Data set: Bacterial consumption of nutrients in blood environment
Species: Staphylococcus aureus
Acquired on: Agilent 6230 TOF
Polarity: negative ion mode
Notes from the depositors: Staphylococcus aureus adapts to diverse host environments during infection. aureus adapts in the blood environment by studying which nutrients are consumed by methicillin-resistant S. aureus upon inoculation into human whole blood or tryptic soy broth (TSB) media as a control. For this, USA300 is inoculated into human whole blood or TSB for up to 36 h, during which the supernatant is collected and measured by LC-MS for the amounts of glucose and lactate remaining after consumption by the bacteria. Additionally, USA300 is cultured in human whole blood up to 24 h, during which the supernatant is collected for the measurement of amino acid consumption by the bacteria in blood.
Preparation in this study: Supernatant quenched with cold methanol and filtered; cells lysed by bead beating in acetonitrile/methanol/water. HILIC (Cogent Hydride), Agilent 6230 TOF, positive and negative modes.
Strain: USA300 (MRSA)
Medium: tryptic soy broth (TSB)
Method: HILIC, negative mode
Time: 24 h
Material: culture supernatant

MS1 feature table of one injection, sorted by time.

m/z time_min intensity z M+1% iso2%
315.833 12.43 5.5e3 - - -
265.851 12.45 5.4e3 - - -
132.867 12.46 3.7e4 - - -
136.862 12.46 1.5e4 - - -
92.927 12.48 2.4e4 - - -
155.011 12.48 1.9e4 - - -
1037.998 12.50 6.0e3 - - -
264.145 12.50 5.1e3 - - -
327.141 12.51 4.1e4 1 16 5
502.244 12.51 2.8e4 1 30 11
310.151 12.51 1.4e4 - - -
826.405 12.51 1.1e4 1 43 -
90.151 12.51 9.0e3 - - -
232.928 12.51 8.6e3 - - -
521.248 12.51 7.2e3 - - -
429.165 12.51 5.8e3 - - -
660.302 12.53 6.0e3 - - -
630.346 12.55 3.0e4 1 32 -
771.374 12.55 2.9e4 1 41 -
652.326 12.55 1.6e4 1 33 -
700.336 12.55 8.0e3 1 46 -
420.200 12.55 6.7e3 - - -
335.057 12.56 2.4e4 1 17 -
413.065 12.56 1.5e4 1 17 42
263.096 12.56 1.0e4 - - -
537.172 12.56 7.2e3 - - -
286.949 12.58 2.1e4 - - -
491.082 12.58 9.9e3 - - -
270.955 12.58 9.8e3 - - -
592.285 12.58 6.4e3 - - -
1037.985 12.58 6.2e3 - - -
236.968 12.58 5.7e3 - - -
164.945 12.60 3.7e4 - - -
460.222 12.60 2.6e4 1 24 -
94.924 12.60 1.7e4 - - -
357.039 12.60 1.2e4 - - -
232.932 12.60 8.6e3 - - -
157.009 12.60 8.0e3 - - -
475.191 12.60 6.9e3 - - -
306.928 12.60 6.6e3 - - -
353.008 12.60 6.3e3 - - -
119.946 12.61 1.6e4 - - -
90.147 12.61 9.7e3 - - -
222.902 12.61 6.2e3 - - -
126.954 12.61 6.0e3 - - -
498.176 12.61 5.1e3 - - -
531.259 12.63 7.9e3 - - -
238.930 12.65 8.3e3 - - -
743.329 12.66 7.1e3 - - -
670.355 12.66 5.4e3 - - -
660.808 12.68 3.8e4 2 67 -
671.798 12.68 2.4e4 2 61 -
682.790 12.68 1.1e4 2 80 -
1179.564 12.68 9.3e3 - - -
709.790 12.68 6.2e3 2 67 -
693.780 12.68 5.9e3 2 91 -
589.278 12.70 1.4e4 2 57 -
291.120 12.73 2.3e4 - - -
823.392 12.73 2.1e4 1 50 -
444.209 12.73 2.0e4 - - -
581.305 12.73 1.6e4 1 41 -
799.376 12.73 1.3e4 - - -
845.375 12.73 7.1e3 - - -
520.255 12.75 4.0e4 1 28 13
892.397 12.75 1.8e4 1 51 21
674.324 12.75 1.8e4 - - -
742.446 12.75 1.2e4 - - -
783.381 12.75 1.1e4 - - -
345.152 12.75 1.0e4 - - -
350.144 12.75 9.9e3 - - -
557.292 12.75 7.9e3 - - -
542.241 12.75 7.4e3 - - -
757.332 12.75 5.3e3 - - -
551.303 12.76 1.6e4 - - -
435.244 12.76 1.3e4 - - -
418.131 12.76 1.2e4 - - -
1158.093 12.76 1.0e4 1 36 -
639.297 12.76 8.9e3 - - -
884.452 12.76 8.9e3 1 50 -
883.408 12.76 7.3e3 - - -
459.258 12.76 5.5e3 - - -
530.294 12.78 3.1e4 - - -
381.224 12.78 2.3e4 - - -
475.287 12.78 1.8e4 - - -
511.277 12.78 1.7e4 - - -
433.214 12.78 1.6e4 - - -
154.972 12.78 1.4e4 - - -
417.201 12.78 1.4e4 - - -
422.252 12.78 1.4e4 - - -
383.205 12.78 1.3e4 - - -
419.189 12.78 1.0e4 - - -
525.279 12.78 9.6e3 - - -
369.190 12.78 7.0e3 - - -
523.297 12.78 6.3e3 - - -
410.216 12.80 3.9e4 - - -
309.169 12.80 2.4e4 - - -
273.192 12.80 1.7e4 - - -
579.325 12.80 1.5e4 1 35 -
387.187 12.80 1.1e4 - - -
204.968 12.80 1.1e4 - - -
409.167 12.80 9.3e3 - - -
628.272 12.80 9.2e3 - - -
644.337 12.80 7.8e3 - - -
408.235 12.80 7.7e3 - - -
311.166 12.80 7.2e3 - - -
380.205 12.80 7.1e3 - - -
412.215 12.80 6.2e3 - - -
772.401 12.80 6.2e3 - - -
375.151 12.80 5.1e3 - - -
446.191 12.81 2.2e4 1 27 40
606.289 12.81 1.3e4 - - -
550.253 12.81 9.9e3 - - -
593.340 12.81 9.5e3 - - -
366.190 12.81 7.7e3 - - -
137.006 12.81 5.8e3 - - -
342.179 12.83 4.2e4 - - -
420.195 12.83 3.9e4 - - -
170.832 12.83 1.6e4 - - -
344.176 12.83 1.5e4 - - -
572.320 12.83 7.3e3 - - -
172.862 12.83 6.9e3 - - -
172.830 12.85 1.6e4 - - -
528.270 12.85 1.3e4 1 37 -
210.961 12.85 1.1e4 - - -
296.979 12.85 7.2e3 - - -
501.259 12.85 6.5e3 - - -
805.431 12.86 2.4e4 1 41 -
434.228 12.86 8.1e3 - - -
677.369 12.86 6.2e3 - - -
236.968 12.86 5.7e3 - - -
398.251 12.86 5.1e3 - - -
574.191 12.88 1.6e4 - - -
754.330 12.88 1.1e4 1 35 -
576.189 12.88 5.5e3 - - -
614.201 12.88 5.4e3 - - -
705.231 12.90 7.0e3 - - -
757.455 12.95 8.4e3 - - -
870.537 12.95 6.2e3 - - -
849.938 12.95 5.3e3 2 105 -
399.237 12.96 5.7e3 - - -
797.889 12.96 5.1e3 2 78 -
838.454 12.98 8.2e3 2 126 -
663.267 12.98 7.7e3 1 38 -
1011.508 13.00 2.3e4 1 54 23
485.226 13.00 1.7e4 1 26 -
1033.491 13.00 1.4e4 - - -
665.328 13.03 5.1e3 - - -
745.445 13.05 6.6e3 - - -
781.423 13.06 1.5e4 1 46 45
257.955 13.10 2.5e4 - - -
885.507 13.10 8.2e3 1 54 -
592.274 13.10 6.5e3 2 55 -
757.446 13.11 3.4e4 1 44 15
280.939 13.11 1.5e4 - - -
324.941 13.13 2.5e4 1 14 -
264.938 13.13 1.6e4 1 21 -
298.936 13.13 1.0e4 - - -
296.949 13.15 1.2e4 - - -
152.979 13.15 9.3e3 - - -
622.285 13.15 7.9e3 1 45 -
232.945 13.15 7.2e3 - - -
220.960 13.15 5.1e3 - - -
214.960 13.16 2.6e4 - - -
196.943 13.16 2.4e4 - - -
246.946 13.16 2.2e4 - - -
258.954 13.16 1.7e4 - - -
246.959 13.18 2.2e4 - - -
308.942 13.18 1.9e4 - - -
212.963 13.20 2.3e4 - - -
103.975 13.20 5.1e3 - - -
885.400 13.21 6.2e3 - - -
272.963 13.23 6.7e3 - - -
282.942 13.23 5.2e3 - - -
274.949 13.25 2.5e4 - - -
168.949 13.25 1.4e4 - - -
137.007 13.25 7.3e3 - - -
270.950 13.25 6.9e3 - - -
246.926 13.26 2.4e4 - - -
335.059 13.26 1.4e4 1 18 18
222.984 13.26 7.0e3 - - -
134.891 13.30 2.9e4 - - -
154.913 13.30 7.1e3 - - -
358.928 13.31 1.9e4 1 19 -
374.922 13.31 1.4e4 1 22 -
218.959 13.31 8.7e3 - - -
144.922 13.35 2.9e4 - - -
296.905 13.35 1.3e4 - - -
136.888 13.35 1.2e4 - - -
298.930 13.35 9.2e3 - - -
170.865 13.35 7.5e3 - - -
220.925 13.35 6.9e3 - - -
222.904 13.35 6.7e3 - - -
236.961 13.36 1.1e4 - - -
985.461 13.40 8.6e3 2 113 -
186.918 13.40 5.4e3 - - -
215.870 13.41 1.1e4 - - -
217.865 13.43 6.9e3 - - -
248.039 13.43 5.8e3 - - -
198.943 13.45 8.8e3 - - -
314.926 13.46 8.0e3 - - -
